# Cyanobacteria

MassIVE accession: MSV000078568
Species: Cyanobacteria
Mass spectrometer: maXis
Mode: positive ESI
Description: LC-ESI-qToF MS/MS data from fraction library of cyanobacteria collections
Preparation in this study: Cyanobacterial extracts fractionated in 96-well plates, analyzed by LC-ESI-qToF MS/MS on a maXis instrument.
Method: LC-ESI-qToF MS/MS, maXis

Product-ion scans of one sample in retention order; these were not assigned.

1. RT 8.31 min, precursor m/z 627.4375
99.047: 1061
263.240: 1652
303.221: 1235
321.225: 1495
325.211: 10000
325.264: 1356
326.211: 1565
349.274: 1287
625.260: 1322
627.435: 4973

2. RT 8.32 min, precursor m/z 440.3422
207.175: 1417
263.235: 1163
319.197: 8535
320.196: 2581
325.207: 1274
337.206: 10000
338.208: 2292
341.198: 1083
355.205: 2118
356.218: 1035

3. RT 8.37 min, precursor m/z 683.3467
454.268: 402
533.269: 709
591.291: 1873
592.296: 1311
619.295: 744
620.297: 467
655.398: 549
665.338: 1246
666.347: 431
683.343: 10000

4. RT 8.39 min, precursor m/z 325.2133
135.053: 454
185.988: 257
221.085: 267
241.213: 300
281.179: 305
283.172: 283
288.073: 262
305.670: 251
322.140: 278
325.212: 10000

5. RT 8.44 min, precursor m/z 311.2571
137.073: 590
234.110: 483
245.260: 644
258.158: 493
263.233: 493
269.254: 515
290.093: 558
292.275: 622
309.131: 1910
311.254: 10000

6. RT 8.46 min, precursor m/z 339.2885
150.149: 345
184.887: 388
185.017: 321
220.126: 363
234.079: 333
318.235: 442
318.737: 339
319.195: 988
337.202: 1030
339.287: 10000

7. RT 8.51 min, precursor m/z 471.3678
176.154: 363
194.131: 400
256.100: 363
285.888: 487
363.171: 487
437.775: 385
453.336: 392
468.537: 603
469.724: 371
471.365: 10000

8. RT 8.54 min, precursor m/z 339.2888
109.103: 744
147.111: 705
268.088: 718
293.182: 731
319.197: 901
319.679: 718
335.974: 718
337.170: 1018
337.204: 1658
339.285: 10000

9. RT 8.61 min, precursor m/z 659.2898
339.287: 8809
340.289: 5439
341.293: 450
342.301: 450
656.284: 467
659.287: 10000

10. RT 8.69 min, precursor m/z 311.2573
176.022: 590
189.035: 579
221.159: 567
267.135: 638
269.244: 567
275.181: 638
280.165: 732
288.688: 649
309.132: 1145
311.255: 10000

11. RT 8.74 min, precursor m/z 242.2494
112.994: 826
130.092: 928
162.102: 826
187.132: 1804
191.930: 877
200.069: 776
202.885: 944
207.143: 860
231.156: 809
242.248: 10000

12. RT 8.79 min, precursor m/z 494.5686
147.119: 935
158.958: 1565
226.950: 1488
413.227: 1088
449.262: 1317
451.347: 974
453.197: 1030
453.358: 974
463.290: 992
494.565: 10000

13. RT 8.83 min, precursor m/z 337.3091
257.248: 927
285.226: 1943
294.229: 1125
295.193: 901
297.311: 786
303.232: 811
313.204: 1183
317.211: 736
335.222: 1067
337.306: 10000

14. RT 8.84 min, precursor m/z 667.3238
492.251: 2354
535.271: 2968
565.285: 2354
575.253: 3856
575.292: 2389
576.270: 3992
593.310: 10000
594.313: 5083
595.315: 3105
649.300: 4095

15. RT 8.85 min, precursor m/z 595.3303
467.275: 833
479.234: 620
481.256: 594
493.261: 691
551.300: 824
552.304: 735
567.329: 1613
568.301: 815
578.313: 691
595.326: 10000

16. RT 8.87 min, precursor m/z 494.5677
140.152: 809
226.946: 1187
275.214: 773
382.135: 737
406.285: 792
436.827: 720
449.281: 863
469.820: 935
475.328: 863
494.564: 10000

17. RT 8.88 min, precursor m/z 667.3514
565.296: 211
575.268: 260
593.306: 727
594.316: 301
595.320: 362
596.333: 211
640.326: 199
649.296: 284
663.454: 216
667.349: 10000

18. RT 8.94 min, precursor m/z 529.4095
106.946: 677
119.085: 764
287.060: 850
306.105: 836
397.194: 677
404.250: 677
472.200: 663
487.324: 677
508.923: 677
529.406: 10000

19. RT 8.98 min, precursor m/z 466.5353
140.143: 726
184.896: 885
265.181: 797
315.301: 779
327.215: 743
407.189: 1151
424.699: 1044
426.301: 956
463.282: 797
466.532: 10000

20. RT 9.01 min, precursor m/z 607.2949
327.223: 1092
447.219: 786
460.228: 878
461.235: 1194
507.260: 704
533.256: 1877
534.252: 684
535.270: 2469
536.269: 1174
607.293: 10000

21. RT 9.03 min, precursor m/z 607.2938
327.225: 1046
339.222: 589
461.225: 363
533.251: 1390
534.256: 383
535.263: 1193
536.270: 545
604.412: 363
605.454: 359
607.288: 10000

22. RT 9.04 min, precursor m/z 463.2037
320.207: 4546
321.230: 4363
326.218: 4363
327.221: 4636
336.292: 4092
353.304: 10000
424.350: 4727
434.442: 4910
448.160: 4272
460.304: 4272

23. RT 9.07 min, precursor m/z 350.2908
121.066: 6431
121.137: 6250
236.087: 7319
261.147: 8750
261.314: 9287
276.195: 8037
287.120: 7856
288.116: 10000
312.225: 6606
350.289: 10000

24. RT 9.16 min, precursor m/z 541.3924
158.962: 505
235.127: 1078
240.968: 583
310.154: 486
347.698: 505
454.328: 447
497.768: 515
519.497: 457
539.398: 593
541.390: 10000

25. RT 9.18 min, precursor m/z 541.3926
135.987: 450
235.134: 1072
237.131: 600
377.171: 547
463.426: 515
496.118: 579
501.367: 525
538.360: 515
539.247: 525
541.388: 10000

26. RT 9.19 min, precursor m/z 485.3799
158.962: 709
177.114: 792
288.241: 764
312.071: 667
347.286: 597
362.906: 764
430.184: 709
447.364: 611
482.554: 597
485.378: 10000

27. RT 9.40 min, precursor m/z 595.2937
226.957: 1027
263.122: 1306
477.267: 1135
523.301: 1338
549.274: 1073
551.297: 2379
567.298: 1151
577.282: 3296
578.272: 2021
595.293: 10000

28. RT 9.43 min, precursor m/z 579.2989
226.951: 418
449.243: 389
460.225: 491
461.233: 348
463.217: 306
476.247: 338
533.252: 335
561.284: 1337
562.290: 635
579.296: 10000

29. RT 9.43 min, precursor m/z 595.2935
268.177: 1188
288.921: 1188
320.863: 1390
477.225: 1323
577.265: 1367
591.414: 1547
592.416: 1436
593.180: 1166
593.432: 1367
595.294: 10000

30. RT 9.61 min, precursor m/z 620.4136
202.005: 959
247.097: 1088
280.903: 1024
323.181: 1002
376.086: 1343
414.685: 1045
424.322: 1151
430.915: 959
555.353: 959
620.412: 10000

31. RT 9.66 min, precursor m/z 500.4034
226.952: 4345
227.955: 1234
228.958: 1183
270.035: 1799
362.932: 1517
375.430: 1285
450.058: 1234
458.061: 1183
486.479: 1336
500.398: 10000

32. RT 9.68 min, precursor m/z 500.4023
158.963: 2807
183.215: 1374
226.951: 3712
226.986: 1345
332.266: 1491
348.314: 1374
362.928: 2718
438.441: 1403
477.346: 1549
500.399: 10000

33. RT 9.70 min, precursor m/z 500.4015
226.950: 4102
227.955: 890
255.893: 908
273.154: 998
294.936: 908
306.896: 962
309.324: 871
362.919: 1960
430.919: 1017
500.397: 10000

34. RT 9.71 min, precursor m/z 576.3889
106.945: 719
226.947: 1022
302.179: 831
336.233: 735
408.925: 831
561.286: 1598
566.885: 767
573.402: 1054
573.906: 735
576.385: 10000

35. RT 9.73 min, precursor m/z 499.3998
175.015: 505
184.890: 1052
226.951: 3135
228.949: 577
312.339: 536
362.888: 474
362.930: 485
420.399: 495
496.578: 557
499.398: 10000

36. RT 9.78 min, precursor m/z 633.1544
226.949: 2725
485.232: 1075
503.242: 1088
513.236: 1213
549.277: 1725
559.268: 10000
587.263: 2100
619.291: 1887
631.436: 1450
633.152: 2013

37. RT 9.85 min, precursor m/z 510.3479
270.283: 1082
358.265: 1163
373.211: 1224
388.262: 980
402.803: 1041
432.785: 959
475.272: 959
489.807: 1224
508.582: 10000
510.343: 8325

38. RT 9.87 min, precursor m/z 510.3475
226.955: 946
232.131: 747
251.168: 657
270.316: 906
306.889: 1016
442.872: 976
507.351: 787
508.404: 1125
508.580: 10000
510.345: 8257

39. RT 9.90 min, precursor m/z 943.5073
242.925: 789
430.915: 850
659.198: 834
781.433: 10000
782.435: 4946
783.427: 971
906.868: 850
938.559: 850
939.551: 804
943.502: 7119

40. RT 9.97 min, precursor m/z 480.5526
226.949: 508
343.141: 529
346.886: 732
368.131: 518
411.344: 559
435.169: 508
442.352: 559
477.392: 1342
478.395: 1179
480.552: 10000

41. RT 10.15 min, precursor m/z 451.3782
313.169: 542
315.855: 564
324.337: 487
382.835: 409
413.271: 1294
432.188: 476
433.260: 464
448.290: 1006
448.381: 531
451.374: 10000

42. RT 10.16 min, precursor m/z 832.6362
226.952: 1498
360.323: 1028
361.320: 1332
362.919: 817
481.024: 847
494.565: 953
495.297: 10000
495.569: 1089
496.303: 4585
560.871: 1089

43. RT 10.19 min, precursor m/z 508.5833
151.168: 1055
164.151: 879
256.298: 879
357.302: 809
360.333: 861
381.805: 791
403.366: 809
413.267: 897
506.588: 931
508.581: 10000

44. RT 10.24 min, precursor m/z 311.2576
123.121: 1069
133.820: 820
143.001: 820
165.172: 945
215.115: 802
233.136: 1034
236.172: 838
267.125: 838
309.134: 1765
311.255: 10000

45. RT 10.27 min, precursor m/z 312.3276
130.062: 755
133.007: 865
212.084: 692
292.334: 582
309.320: 629
312.323: 10000

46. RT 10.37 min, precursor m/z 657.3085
252.874: 208
457.698: 201
469.199: 312
539.230: 517
540.244: 476
585.280: 613
586.270: 234
587.297: 204
598.469: 212
657.302: 10000

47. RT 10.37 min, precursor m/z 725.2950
148.096: 1102
320.861: 1403
404.109: 1243
657.302: 10000
658.307: 5552
679.281: 1262
680.291: 2164
681.291: 1483
685.438: 1323
723.587: 1062

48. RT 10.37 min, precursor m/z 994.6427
159.970: 512
202.072: 547
226.951: 3064
271.314: 581
640.814: 524
657.303: 10000
658.307: 5273
659.302: 1697
679.291: 763
861.297: 945

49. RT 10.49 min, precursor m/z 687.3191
226.949: 280
509.193: 370
510.196: 302
541.220: 389
542.223: 326
556.243: 462
656.299: 565
657.302: 440
658.299: 283
687.316: 10000

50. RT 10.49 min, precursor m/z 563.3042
158.962: 1099
226.951: 1469
362.927: 1638
430.913: 1130
433.207: 954
447.216: 1588
461.237: 772
517.252: 728
535.270: 2115
563.301: 10000

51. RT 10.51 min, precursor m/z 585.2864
107.085: 627
158.965: 706
174.941: 1216
244.842: 614
537.565: 654
564.535: 627
582.391: 1072
582.917: 784
583.414: 732
585.282: 10000

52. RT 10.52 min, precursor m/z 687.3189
167.091: 1099
226.955: 1434
541.221: 2720
556.246: 3557
599.277: 1229
642.263: 1732
643.286: 1043
656.295: 4004
657.301: 1396
687.310: 10000

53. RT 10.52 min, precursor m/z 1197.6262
563.299: 10000
564.302: 2180
565.287: 955
565.296: 742
585.285: 922
586.298: 787
634.874: 1022
635.321: 6104
636.323: 2450
637.331: 876

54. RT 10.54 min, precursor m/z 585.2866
127.018: 347
226.953: 476
362.935: 342
515.881: 387
581.717: 331
582.399: 1384
582.906: 1204
583.403: 403
583.610: 420
585.284: 10000

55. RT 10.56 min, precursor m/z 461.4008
461.397: 10000

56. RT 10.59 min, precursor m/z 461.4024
461.299: 52
461.334: 74
461.399: 10000
461.795: 86

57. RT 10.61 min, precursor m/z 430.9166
158.963: 510
164.115: 535
184.890: 586
193.868: 599
197.132: 510
201.115: 612
226.952: 10000
294.936: 612
362.924: 1134
429.371: 2700

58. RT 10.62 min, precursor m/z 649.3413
158.962: 1326
226.954: 2417
442.863: 981
475.253: 1133
575.306: 4861
576.308: 2155
577.303: 925
621.316: 898
647.427: 1105
649.338: 10000

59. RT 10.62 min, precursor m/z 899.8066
226.950: 1137
461.395: 10000
462.403: 3301
463.411: 429
466.531: 483

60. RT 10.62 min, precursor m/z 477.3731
226.955: 5117
242.293: 5347
270.300: 5117
276.950: 8140
325.708: 5117
331.216: 5234
441.335: 6162
474.365: 5698
475.320: 10000
475.567: 5815

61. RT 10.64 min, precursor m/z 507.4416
226.955: 372
234.893: 364
281.898: 423
308.324: 381
349.434: 499
380.802: 457
414.779: 414
504.524: 440
505.432: 745
507.441: 10000

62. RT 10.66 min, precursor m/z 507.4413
226.955: 259
242.302: 147
256.265: 115
262.907: 138
306.899: 253
454.359: 119
504.830: 161
505.339: 156
505.428: 175
507.439: 10000

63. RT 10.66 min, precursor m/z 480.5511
135.120: 731
216.827: 570
270.317: 599
323.876: 599
403.391: 614
447.264: 614
451.327: 833
478.278: 643
478.811: 643
480.549: 10000

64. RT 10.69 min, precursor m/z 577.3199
226.955: 1445
252.877: 698
306.894: 714
508.446: 573
548.273: 598
549.314: 831
562.291: 714
575.412: 1620
575.468: 615
577.317: 10000

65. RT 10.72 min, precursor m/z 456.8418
110.101: 5599
184.886: 10000
186.887: 6933
201.115: 5731
203.890: 5064
226.951: 5999
235.134: 8396
320.866: 5599
373.147: 5064
388.837: 7867

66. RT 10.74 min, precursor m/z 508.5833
256.297: 594
284.325: 584
346.786: 641
378.916: 498
392.973: 469
443.151: 431
471.384: 623
506.289: 527
506.564: 584
508.581: 10000

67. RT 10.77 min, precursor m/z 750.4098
158.970: 1549
226.951: 2534
294.939: 1174
419.204: 767
477.387: 782
693.341: 986
709.381: 10000
710.381: 2629
711.381: 4868
712.391: 1346

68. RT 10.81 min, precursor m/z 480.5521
158.967: 569
226.950: 777
242.274: 543
255.285: 362
385.227: 368
477.378: 375
477.778: 382
478.270: 368
478.533: 442
480.549: 10000

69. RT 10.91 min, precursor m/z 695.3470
226.951: 712
362.927: 416
503.243: 938
504.246: 534
549.288: 776
550.287: 400
593.278: 2959
594.274: 1456
649.301: 1065
695.346: 10000

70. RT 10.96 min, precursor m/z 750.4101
693.345: 502
695.350: 455
709.380: 10000
710.382: 5161
711.378: 5205
712.382: 1630

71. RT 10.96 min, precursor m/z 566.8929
158.964: 3750
226.951: 6289
294.935: 2463
362.926: 10000
363.936: 1654
430.911: 5039
537.303: 1158
563.303: 2463
564.301: 1783
565.305: 1489

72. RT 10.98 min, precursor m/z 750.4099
226.947: 440
709.380: 10000
710.382: 5508
711.379: 4856
712.383: 1653
713.382: 463
750.405: 409

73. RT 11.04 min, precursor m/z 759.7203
226.957: 1744
391.356: 10000
392.362: 2068
420.889: 880
489.773: 792
490.963: 748
578.378: 748
715.388: 1056
727.471: 880
757.013: 792

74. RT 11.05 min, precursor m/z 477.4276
213.795: 4387
226.960: 5508
364.163: 5000
413.264: 5203
414.993: 4898
433.361: 4387
475.314: 8062
475.416: 8469
475.471: 8774
477.435: 10000

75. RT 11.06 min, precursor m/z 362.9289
73.091: 507
121.955: 405
148.889: 422
149.039: 482
158.965: 10000
226.953: 7896
360.326: 752
361.181: 752
361.203: 574
361.243: 642

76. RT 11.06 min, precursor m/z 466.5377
158.960: 533
214.255: 679
226.956: 1012
303.325: 573
407.168: 626
415.771: 639
463.229: 546
464.407: 732
464.523: 599
466.534: 10000

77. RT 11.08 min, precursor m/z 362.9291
110.066: 515
158.964: 7432
184.886: 720
226.951: 10000
228.954: 759
265.154: 486
360.234: 1002
360.276: 535
360.314: 691
361.240: 613

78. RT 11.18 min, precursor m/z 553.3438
441.214: 1582
442.221: 751
477.305: 629
497.278: 10000
498.280: 4172
499.282: 815
508.553: 920
509.554: 557
551.423: 533
551.625: 678

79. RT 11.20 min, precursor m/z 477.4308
226.951: 177
307.102: 116
363.173: 103
364.185: 109
372.153: 96
475.312: 189
475.392: 98
475.439: 136
475.797: 99
477.425: 10000

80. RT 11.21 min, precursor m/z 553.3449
214.167: 570
441.211: 1512
442.217: 1141
443.232: 847
497.275: 10000
498.275: 4822
499.284: 1478
508.544: 1357
551.493: 570
551.632: 579

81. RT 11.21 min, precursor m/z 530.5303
111.994: 901
158.965: 1416
204.062: 864
226.947: 4980
227.952: 883
254.277: 992
265.182: 1030
353.794: 901
528.546: 1158
530.522: 10000

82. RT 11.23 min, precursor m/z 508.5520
226.950: 804
256.259: 1865
257.281: 746
284.293: 897
285.301: 1107
465.308: 746
504.481: 792
506.292: 676
506.542: 699
508.545: 10000

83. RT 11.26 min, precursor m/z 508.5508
188.102: 598
226.947: 951
256.262: 927
271.047: 693
371.157: 786
409.240: 610
505.424: 669
505.535: 916
506.557: 1162
508.548: 10000

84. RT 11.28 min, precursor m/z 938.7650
226.951: 10000
362.925: 3052
545.748: 1137
566.892: 2042
579.451: 1116
634.872: 1158
634.925: 1642
770.877: 1116
934.737: 1137
936.603: 1558

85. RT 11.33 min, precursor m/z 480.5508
158.963: 811
242.287: 1443
258.274: 870
303.191: 969
411.377: 830
477.310: 889
477.466: 850
478.213: 1028
478.422: 3538
480.550: 10000

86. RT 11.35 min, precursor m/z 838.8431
158.964: 2108
226.952: 10000
294.936: 1101
362.925: 1923
430.914: 3799
498.902: 1240
566.889: 3054
567.892: 930
702.868: 2263
770.848: 1907

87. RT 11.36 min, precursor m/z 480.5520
107.967: 756
110.104: 741
163.940: 771
206.997: 911
258.306: 771
433.038: 771
477.438: 2532
478.430: 1049
478.733: 803
480.551: 10000

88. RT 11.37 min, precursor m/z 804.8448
123.099: 1126
146.118: 1788
226.950: 10000
294.931: 1236
362.922: 1412
402.371: 1281
430.921: 2649
498.904: 2627
566.903: 2340
779.281: 1523

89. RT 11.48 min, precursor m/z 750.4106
226.953: 2014
693.352: 898
696.352: 803
709.380: 10000
709.510: 912
710.389: 5293
711.377: 5034
712.383: 2449
747.615: 844
747.842: 1047

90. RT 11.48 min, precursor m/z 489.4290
226.951: 1554
355.693: 857
379.277: 928
412.414: 928
412.923: 911
480.736: 857
486.294: 928
486.514: 1268
487.362: 1322
489.426: 10000

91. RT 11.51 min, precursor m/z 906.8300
200.956: 1260
226.950: 10000
362.925: 2106
430.912: 2786
498.903: 1990
566.898: 1426
634.880: 3301
702.862: 3879
770.842: 2537
904.544: 1343

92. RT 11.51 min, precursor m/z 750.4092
158.965: 716
616.457: 652
685.409: 684
695.339: 789
709.378: 10000
710.378: 6011
711.377: 5757
712.374: 1663
746.849: 1494
747.846: 958

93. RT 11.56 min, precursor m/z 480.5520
106.954: 673
226.250: 789
226.951: 950
254.278: 687
436.727: 1024
464.537: 789
477.441: 980
478.235: 673
478.428: 1184
480.548: 10000

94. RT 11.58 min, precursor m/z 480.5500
158.968: 779
248.146: 1064
272.208: 912
345.672: 837
413.208: 931
430.920: 950
434.360: 798
437.269: 817
441.290: 779
480.549: 10000

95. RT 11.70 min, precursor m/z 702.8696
158.962: 3721
226.951: 10000
362.924: 2629
430.915: 7734
431.930: 1384
498.902: 5449
566.887: 3962
634.881: 1159
698.978: 2041
699.967: 969

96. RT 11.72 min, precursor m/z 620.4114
158.964: 934
226.950: 1143
340.351: 1368
362.925: 1401
617.391: 1724
617.434: 1143
618.277: 1079
618.514: 934
618.591: 982
620.411: 10000

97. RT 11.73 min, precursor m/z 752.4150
226.955: 3352
352.801: 1149
430.911: 1571
476.978: 1226
709.380: 10000
710.387: 5308
711.374: 5649
712.383: 3660
748.836: 1360
750.550: 1494

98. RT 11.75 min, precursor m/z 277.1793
77.979: 533
149.018: 545
158.108: 701
237.113: 493
254.996: 637
257.232: 610
263.240: 623
275.124: 545
275.162: 507
277.178: 10000

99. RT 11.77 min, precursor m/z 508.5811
148.096: 464
158.963: 456
226.952: 595
228.230: 565
256.265: 812
441.118: 456
505.517: 657
506.439: 812
506.519: 673
508.580: 10000

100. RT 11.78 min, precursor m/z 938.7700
158.965: 1164
226.950: 10000
362.926: 2808
430.919: 1685
481.339: 1227
566.878: 1663
634.884: 2183
671.469: 1122
702.856: 1372
770.838: 3535
